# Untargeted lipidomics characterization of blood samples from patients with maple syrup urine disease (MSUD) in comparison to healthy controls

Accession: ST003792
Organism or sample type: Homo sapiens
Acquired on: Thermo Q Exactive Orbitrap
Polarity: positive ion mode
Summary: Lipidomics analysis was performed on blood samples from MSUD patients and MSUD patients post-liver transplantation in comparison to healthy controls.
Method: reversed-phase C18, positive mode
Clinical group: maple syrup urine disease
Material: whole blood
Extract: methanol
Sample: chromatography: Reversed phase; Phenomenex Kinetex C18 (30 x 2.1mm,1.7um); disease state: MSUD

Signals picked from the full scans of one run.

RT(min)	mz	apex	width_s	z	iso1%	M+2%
1.39	403.2319	2.7e4	30	-	-	-
1.39	144.1018	2.1e4	77	-	-	-
1.39	214.2527	2.1e4	36	-	-	-
1.39	186.1487	1.7e4	56	-	-	-
1.39	154.0862	1.7e4	57	-	-	-
1.41	448.3385	2.1e5	6	-	-	-
1.41	274.2736	8.6e4	116	-	-	-
1.41	685.2023	7.1e4	137	-	-	-
1.41	468.3889	7.1e4	16	-	-	-
1.41	327.0076	7.0e4	112	-	-	-
1.41	184.0730	6.4e4	10	-	-	-
1.41	399.2500	4.1e4	35	-	-	-
1.41	540.3013	4.0e4	5	-	-	-
1.41	199.1802	3.6e4	136	-	-	-
1.41	906.2576	2.9e4	110	-	-	-
1.41	624.2350	2.9e4	59	-	-	-
1.41	199.0010	2.9e4	98	-	-	-
1.41	193.1434	2.8e4	109	-	-	-
1.41	699.2541	2.5e4	26	-	-	-
1.41	591.3861	2.5e4	23	-	-	-
1.41	179.1065	2.1e4	49	-	-	-
1.41	208.1330	2.0e4	26	-	-	-
1.41	834.2400	1.9e4	61	-	-	-
1.41	199.1327	1.9e4	57	-	-	-
1.41	265.1429	1.7e4	36	-	-	-
1.41	262.1645	1.5e4	8	-	-	-
1.44	580.3599	8.6e4	5	-	-	-
1.44	790.5871	8.4e4	18	1	44	-
1.44	834.6130	5.9e4	18	1	44	-
1.44	415.3201	5.6e4	5	-	-	-
1.44	210.1002	5.6e4	68	-	-	-
1.44	228.2319	4.7e4	83	-	-	-
1.44	263.1336	2.9e4	94	-	-	-
1.44	244.1535	2.7e4	53	-	-	-
1.44	181.1221	2.7e4	91	-	-	-
1.44	290.2686	2.7e4	85	-	-	-
1.44	277.1279	2.6e4	64	-	-	-
1.44	280.1621	2.4e4	64	-	-	-
1.44	558.4022	2.3e4	19	-	-	-
1.44	170.1731	2.2e4	47	-	-	-
1.44	239.1639	2.2e4	85	-	-	-
1.44	180.1017	2.1e4	70	-	-	-
1.44	761.2197	1.8e4	16	-	-	-
1.44	199.1691	1.7e4	34	-	-	-
1.44	262.1497	1.7e4	55	-	-	-
1.44	264.1721	1.5e4	17	-	-	-
1.46	284.3306	1.8e5	9	1	22	-
1.46	610.3338	1.8e5	5	-	-	-
1.46	436.2814	1.3e5	6	-	-	-
1.46	746.5607	1.1e5	21	1	42	-
1.46	674.2300	7.3e4	10	1	45	-
1.46	734.2495	6.6e4	8	-	-	-
1.46	424.3627	6.2e4	18	-	-	-
1.46	922.6656	2.3e4	23	-	-	-
1.46	687.2017	2.1e4	73	-	-	-
1.46	199.9989	2.0e4	73	-	-	-
1.46	243.1590	1.8e4	58	-	-	-
1.48	402.3571	2.1e5	7	1	23	-
1.48	339.2888	1.7e5	7	-	-	-
1.48	702.5349	1.6e5	19	-	-	-
1.48	580.4084	7.2e4	10	-	-	-
1.48	1079.5913	4.0e4	8	-	-	-
1.48	223.1690	3.1e4	74	-	-	-
1.48	679.4376	2.4e4	10	-	-	-
1.48	255.1951	2.1e4	71	-	-	-
1.48	379.2838	2.0e4	23	-	-	-
1.50	658.5087	2.4e5	17	1	30	-
1.50	552.3286	1.8e5	5	-	-	-
1.50	326.3776	1.6e5	7	1	23	-
1.50	539.4297	1.4e5	5	-	-	-
1.50	556.4587	6.1e4	5	-	-	-
1.50	151.0964	4.3e4	112	-	-	-
1.50	380.3365	3.5e4	20	-	-	-
1.50	539.1629	1.9e4	66	-	-	-
1.50	277.2159	1.8e4	8	-	-	-
1.52	572.3702	2.3e5	5	-	-	-
1.52	207.1589	4.3e4	136	-	-	-
1.52	319.2837	2.3e4	12	-	-	-
1.52	167.1066	2.2e4	90	-	-	-
1.52	420.3183	2.0e4	69	-	-	-
1.52	139.0864	1.8e4	14	-	-	-
1.54	502.2897	2.3e5	5	-	-	-
1.54	445.3089	2.2e5	5	1	27	-
1.54	421.2706	1.1e5	7	-	-	-
1.54	518.2639	6.2e4	4	-	-	-
1.54	176.1393	5.4e4	89	-	-	-
1.54	427.2980	3.1e4	8	-	-	-
1.54	464.3725	3.0e4	21	-	-	-
1.54	342.3364	2.9e4	8	-	-	-
1.54	476.3576	2.8e4	20	-	-	-
1.54	242.2839	1.9e4	44	-	-	-
1.54	336.3103	1.9e4	22	-	-	-
1.57	652.3810	2.2e5	7	1	36	-
1.57	370.2771	1.5e5	7	-	-	-
1.57	580.3606	9.3e4	5	1	30	-
1.57	636.4221	7.6e4	5	-	-	-
1.57	578.3448	6.8e4	5	-	-	-
1.57	552.3044	3.5e4	5	-	-	-
1.57	1103.5931	2.1e4	9	-	-	-
1.57	253.1799	1.6e4	9	-	-	-
1.57	261.1096	1.6e4	9	-	-	-
1.57	1130.3129	1.5e4	18	-	-	-
1.59	303.2314	9.9e4	4	-	-	-
1.59	706.4642	7.2e4	5	-	-	-
1.59	402.3210	4.0e4	31	-	-	-
1.59	311.2940	3.9e4	70	-	-	-
1.59	503.3334	3.4e4	29	-	-	-
1.59	918.5311	2.0e4	7	-	-	-
1.59	215.1640	1.9e4	9	-	-	-
1.59	197.1171	1.8e4	72	-	-	-
1.59	288.1802	1.8e4	14	-	-	-
1.59	487.3596	1.4e4	10	-	-	-
1.61	541.4480	4.4e4	14	-	-	-
1.61	563.4277	4.1e4	7	-	-	-
1.61	459.3074	3.9e4	43	-	-	-
1.61	463.1302	3.9e4	8	-	-	-
1.61	760.5780	2.5e4	10	-	-	-
1.61	480.1566	2.4e4	10	-	-	-
1.61	421.2243	2.4e4	26	-	-	-
1.61	430.3891	2.1e4	5	-	-	-
1.61	221.1228	1.6e4	13	-	-	-
1.63	468.3081	2.1e5	5	1	23	-
1.63	506.3237	1.1e5	5	-	-	-
1.63	360.3620	6.7e4	14	-	-	-
1.63	680.4124	6.2e4	5	-	-	-
1.63	311.1036	5.2e4	26	-	-	-
1.63	716.5525	3.1e4	5	-	-	-
1.63	421.3517	2.4e4	18	-	-	-
1.63	179.1065	1.9e4	10	-	-	-
1.65	394.3523	2.1e5	30	1	25	-
1.65	358.2770	1.1e5	5	-	-	-
1.65	330.3362	9.8e4	8	-	-	-
1.65	251.0464	8.7e4	27	-	-	-
1.65	377.3256	8.5e4	33	-	-	-
1.65	558.4729	7.3e4	8	-	-	-
1.65	672.5245	5.9e4	8	-	-	-
1.65	450.2763	5.2e4	29	-	-	-
1.65	399.3077	4.6e4	34	-	-	-
1.65	241.0857	4.2e4	116	-	-	-
1.65	495.4041	3.8e4	7	-	-	-
1.65	1121.6030	3.4e4	12	-	-	-
1.65	171.1378	3.0e4	88	-	-	-
1.65	363.1711	2.7e4	22	-	-	-
1.65	351.3295	2.3e4	21	-	-	-
1.65	315.1777	2.1e4	33	-	-	-
1.65	274.1706	2.0e4	40	-	-	-
1.65	253.1906	1.9e4	18	-	-	-
1.65	331.0016	1.8e4	14	-	-	-
1.67	628.4978	9.6e4	8	-	-	-
1.67	417.3357	4.6e4	16	-	-	-
1.67	684.3953	4.6e4	10	-	-	-
1.67	494.3600	3.1e4	5	-	-	-
1.67	443.3337	2.7e4	33	-	-	-
1.67	391.3525	2.0e4	17	-	-	-
1.67	275.2577	1.9e4	21	-	-	-
1.67	183.0614	1.7e4	9	-	-	-
1.70	531.2734	1.4e5	5	-	-	-
1.70	584.4718	9.0e4	12	1	36	-
1.70	413.3407	5.4e4	4	-	-	-
1.70	461.3579	3.0e4	12	-	-	-
1.70	387.3101	2.1e4	17	-	-	-
1.70	916.5162	1.8e4	10	-	-	-
1.70	420.4040	1.7e4	14	-	-	-
1.72	496.3755	1.0e5	5	-	-	-
1.72	894.5296	3.8e4	13	-	-	-
1.72	903.5407	3.6e4	14	-	-	-
1.72	890.5000	2.5e4	14	-	-	-
1.72	271.1520	1.7e4	18	-	-	-
1.74	540.4463	1.1e5	12	-	-	-
1.74	564.3653	1.1e5	5	1	37	-
1.74	350.3260	1.1e5	34	-	-	-
1.74	140.0680	7.9e4	6	-	-	-
1.74	333.2994	7.0e4	34	-	-	-
1.74	1105.6102	6.6e4	8	1	59	-
1.74	311.2555	4.6e4	21	-	-	-
1.74	173.0781	4.4e4	66	-	-	-
1.74	371.2552	4.4e4	25	-	-	-
1.74	409.2920	3.5e4	6	-	-	-
1.74	289.2733	3.4e4	48	-	-	-
1.74	394.3016	3.4e4	29	-	-	-
1.74	399.3249	3.1e4	18	-	-	-
1.74	504.3896	3.0e4	8	-	-	-
1.74	240.2319	3.0e4	56	-	-	-
1.74	635.4115	2.6e4	26	-	-	-
1.74	337.1041	2.5e4	18	-	-	-
1.74	198.1487	2.2e4	89	-	-	-
1.74	301.2370	2.2e4	75	-	-	-
1.74	166.1589	2.1e4	38	-	-	-
1.74	445.3632	1.9e4	16	-	-	-
1.76	496.4200	1.5e5	12	1	36	-
1.76	892.5162	1.2e5	10	1	43	-
1.76	608.3911	1.1e5	12	-	-	-
1.76	420.3313	9.7e4	21	1	23	-
1.76	355.2817	7.1e4	46	-	-	-
1.76	215.1249	6.5e4	87	-	-	-
1.76	698.1786	6.0e4	16	3	199	-
1.76	699.5222	5.2e4	9	-	-	-
1.76	415.2815	3.8e4	31	-	-	-
1.76	297.2897	3.8e4	16	-	-	-
1.76	335.1248	3.6e4	10	-	-	-
1.76	464.4305	3.4e4	44	-	-	-
1.76	365.1356	3.1e4	6	-	-	-
1.76	443.3494	2.9e4	22	-	-	-
1.76	302.1958	2.8e4	85	-	-	-
1.76	352.3205	2.7e4	44	-	-	-
1.76	676.4530	2.7e4	9	-	-	-
1.76	918.5325	2.7e4	8	-	-	-
1.76	425.2873	2.6e4	13	-	-	-
1.76	356.3519	2.3e4	9	-	-	-
1.76	255.1588	2.3e4	81	-	-	-
1.76	472.3988	2.2e4	14	-	-	-
1.76	241.2159	2.1e4	68	-	-	-
1.76	772.2722	2.1e4	40	-	-	-
1.76	181.1334	2.1e4	50	-	-	-
1.76	246.2425	1.7e4	16	-	-	-
1.78	341.3045	1.2e5	9	-	-	-
1.78	739.5447	8.5e4	9	1	54	-
1.78	902.5368	6.6e4	17	-	-	-
1.78	590.3801	6.5e4	7	-	-	-
1.78	874.5056	6.2e4	21	-	-	-
1.78	900.5217	5.4e4	18	1	54	-
1.78	251.2002	5.1e4	13	-	-	-
1.78	209.2010	2.2e4	18	-	-	-
1.78	188.1280	1.9e4	79	-	-	-
1.81	808.5679	2.3e5	5	1	42	-
1.81	452.3938	1.2e5	13	1	27	-
1.81	580.3598	1.2e5	5	-	-	-
1.81	312.3620	8.3e4	9	-	-	-
1.81	968.5696	5.6e4	5	-	-	-
1.81	634.4068	3.7e4	9	-	-	-
1.83	327.2265	1.4e5	4	-	-	-
1.83	617.4742	1.2e5	9	-	-	-
1.83	703.5376	1.1e5	5	-	-	-
1.83	653.5453	8.2e4	9	-	-	-
1.83	898.5048	3.9e4	7	-	-	-
1.83	278.2452	3.8e4	10	-	-	-
1.83	688.4976	3.4e4	5	-	-	-
1.83	369.2990	3.3e4	21	-	-	-
1.83	412.3892	3.2e4	7	-	-	-
1.83	518.4052	3.0e4	8	-	-	-
1.83	633.4486	2.9e4	7	-	-	-
1.83	377.2283	2.3e4	13	-	-	-
1.83	908.2585	2.0e4	98	-	-	-
1.85	806.5524	1.5e5	7	1	45	-
1.85	904.5527	1.5e5	7	1	51	-
1.85	612.5193	1.4e5	9	1	40	-
1.85	595.4923	9.9e4	9	1	41	-
1.85	408.3679	9.1e4	13	-	-	-
1.85	168.1744	5.7e4	71	-	-	-
1.85	577.4818	5.5e4	8	-	-	-
1.85	847.5511	4.4e4	10	-	-	-
1.85	802.4853	4.2e4	14	-	-	-
1.85	820.4953	4.2e4	9	-	-	-
1.85	848.5621	4.0e4	14	-	-	-
1.85	316.3206	4.0e4	22	-	-	-
1.85	391.3410	3.0e4	10	-	-	-
1.85	354.3361	3.0e4	10	-	-	-
1.85	306.2998	2.8e4	33	-	-	-
1.85	840.4998	2.7e4	5	-	-	-
1.85	139.0752	2.4e4	104	-	-	-
1.85	293.1954	2.4e4	73	-	-	-
1.85	613.1818	2.3e4	100	-	-	-
1.85	255.1952	2.2e4	25	-	-	-
1.87	385.3783	2.2e5	9	1	25	-
1.87	885.5297	5.5e4	21	-	-	-
1.87	598.4874	4.8e4	7	-	-	-
1.87	846.5100	3.8e4	16	-	-	-
1.87	364.3415	3.8e4	12	-	-	-
1.87	1034.7545	2.5e4	5	-	-	-
1.87	270.2787	2.3e4	12	-	-	-
1.87	432.2374	2.2e4	29	-	-	-
1.87	184.1887	2.1e4	55	-	-	-
1.87	241.1794	1.9e4	52	-	-	-
1.87	199.1327	1.8e4	13	-	-	-
1.89	804.5008	1.8e5	17	1	47	-
1.89	538.3864	1.4e5	5	-	-	-
1.89	554.4616	5.5e4	7	-	-	-
1.89	990.7281	4.9e4	7	-	-	-
1.89	526.3949	4.6e4	7	-	-	-
1.89	523.4352	3.6e4	10	-	-	-
1.89	875.5092	3.2e4	18	-	-	-
1.89	548.4076	3.2e4	5	-	-	-
1.91	862.5391	2.3e5	12	1	39	13
1.91	564.3654	2.1e5	5	-	-	-
1.91	830.5155	1.7e5	17	1	44	-
1.91	435.2639	1.2e5	20	1	24	-
1.91	554.1753	8.3e4	8	1	46	-
1.91	946.7023	6.5e4	8	1	50	-
1.91	504.3809	5.4e4	5	2	42	-
1.91	824.5055	4.9e4	14	-	-	-
1.91	575.4662	3.4e4	7	-	-	-
1.91	271.2264	2.0e4	8	-	-	-
1.94	190.1258	1.5e5	25	-	-	-
1.94	858.5107	1.3e5	18	1	47	-
1.94	902.6761	9.8e4	9	1	51	-
1.94	349.2370	9.0e4	13	1	27	-
1.94	510.4354	5.2e4	8	-	-	-
1.94	232.1730	4.9e4	12	-	-	-
1.94	482.3687	4.5e4	11	-	-	-
1.94	722.4954	4.3e4	7	-	-	-
1.94	744.5817	4.2e4	13	-	-	-
1.94	788.6058	2.9e4	5	-	-	-
1.94	371.2182	2.5e4	10	-	-	-
1.96	369.3836	2.3e5	8	1	23	-
1.96	172.1153	2.0e5	13	-	-	-
1.96	858.6494	1.2e5	9	1	61	24
1.96	478.3315	9.7e4	13	1	26	-
1.96	377.2109	5.8e4	13	-	-	-
1.96	450.3000	2.6e4	9	-	-	-
1.98	832.5675	1.9e5	9	1	47	-
1.98	814.6230	1.8e5	8	1	41	-
1.98	614.5348	1.6e5	8	1	43	-
1.98	952.5744	5.3e4	8	1	52	-
1.98	700.5560	4.1e4	8	-	-	-
1.98	715.5374	4.0e4	7	-	-	-
1.98	835.5497	3.4e4	12	-	-	-
1.98	519.4032	2.4e4	12	-	-	-
1.98	146.0811	2.2e4	100	-	-	-
1.98	166.1590	1.9e4	12	-	-	-
2.00	770.5976	2.4e5	8	1	44	-
2.00	886.5424	1.3e5	14	1	51	-
2.00	842.5158	1.3e5	17	1	52	-
2.00	619.4903	1.2e5	8	1	43	-
2.00	655.5613	1.1e5	8	1	35	-
2.00	812.5052	1.0e5	20	1	50	-
2.00	317.2683	7.5e4	8	-	-	-
2.00	341.3048	7.0e4	11	-	-	-
2.00	281.2472	5.8e4	8	-	-	-
2.00	882.5101	5.7e4	16	1	66	-
2.00	299.2577	5.5e4	8	-	-	-
2.00	656.5302	5.3e4	7	-	-	-
2.00	828.5361	5.2e4	12	1	50	-
2.00	635.4645	4.5e4	5	-	-	-
2.00	858.5472	3.9e4	20	-	-	-
2.00	422.3836	3.9e4	7	-	-	-
2.00	263.2366	3.7e4	14	-	-	-
2.00	417.3358	3.2e4	7	-	-	-
2.00	153.0909	2.9e4	121	-	-	-
2.00	698.2538	2.6e4	103	-	-	-
2.02	358.3676	2.3e5	5	-	-	-
2.02	820.5332	1.6e5	7	1	46	-
2.02	888.5580	1.6e5	12	1	47	-
2.02	612.5018	5.8e4	7	-	-	-
2.02	597.5078	5.0e4	11	-	-	-
2.02	838.5194	4.9e4	24	1	46	-
2.02	747.5005	3.6e4	7	-	-	-
2.02	856.5305	3.3e4	20	-	-	-
2.02	777.5457	2.7e4	7	-	-	-
2.02	237.1847	2.5e4	94	-	-	-
2.02	315.1776	2.0e4	16	-	-	-
2.02	521.3948	1.8e4	9	-	-	-
2.02	584.4701	1.8e4	5	-	-	-
2.05	868.5327	1.2e5	9	1	56	-
2.05	654.3311	1.2e5	7	-	-	-
2.05	399.3253	6.0e4	9	-	-	-
2.05	568.4761	5.8e4	8	-	-	-
2.05	855.5559	2.6e4	11	-	-	-
2.05	408.3097	2.6e4	5	-	-	-
2.07	695.3577	1.6e5	5	-	-	-
2.07	385.2344	1.3e5	9	1	27	-
2.07	786.4900	1.1e5	11	1	54	-
2.07	421.3056	7.3e4	11	-	-	-
2.07	524.4517	7.1e4	7	-	-	-
2.07	328.3206	5.9e4	8	-	-	-
2.07	444.3797	5.3e4	7	-	-	-
2.07	451.3608	3.3e4	9	-	-	-
2.07	422.3260	2.7e4	11	-	-	-
2.07	385.3308	2.6e4	5	-	-	-
2.07	659.4492	2.4e4	8	-	-	-
2.07	772.2726	2.0e4	14	-	-	-
2.09	870.5473	1.4e5	13	1	50	-
2.09	874.5788	1.1e5	8	1	51	-
2.09	401.2080	6.8e4	11	-	-	-
2.09	473.2641	6.5e4	68	-	-	-
2.09	834.5822	5.8e4	14	1	58	-
2.09	840.5358	5.8e4	25	1	58	-
2.09	794.4955	5.1e4	20	-	-	-
2.09	341.2682	3.5e4	7	-	-	-
2.09	335.1249	3.4e4	5	-	-	-
2.09	810.4890	3.2e4	20	-	-	-
2.09	311.2556	2.3e4	11	-	-	-
2.09	168.1575	1.8e4	8	-	-	-
2.11	832.5312	2.2e5	9	1	50	21
2.11	848.6107	2.2e5	7	1	55	-
2.11	828.5100	1.7e5	7	1	51	-
2.11	340.3934	1.5e5	8	1	27	-
2.11	842.5517	9.0e4	21	1	51	-
2.11	866.5142	6.3e4	14	1	55	-
2.11	480.4253	4.9e4	11	-	-	-
2.11	306.2765	4.4e4	7	-	-	-
2.11	936.5799	4.1e4	12	-	-	-
2.11	241.1795	1.8e4	9	-	-	-
2.11	271.1520	1.7e4	16	-	-	-
2.13	770.4952	1.8e5	16	1	42	-
2.13	409.1829	1.7e5	7	-	-	-
2.13	884.5276	1.2e5	5	-	-	-
2.13	496.2878	4.8e4	5	-	-	-
2.13	436.3994	3.7e4	7	-	-	-
2.13	527.3703	3.1e4	5	-	-	-
2.13	809.5139	2.9e4	7	-	-	-
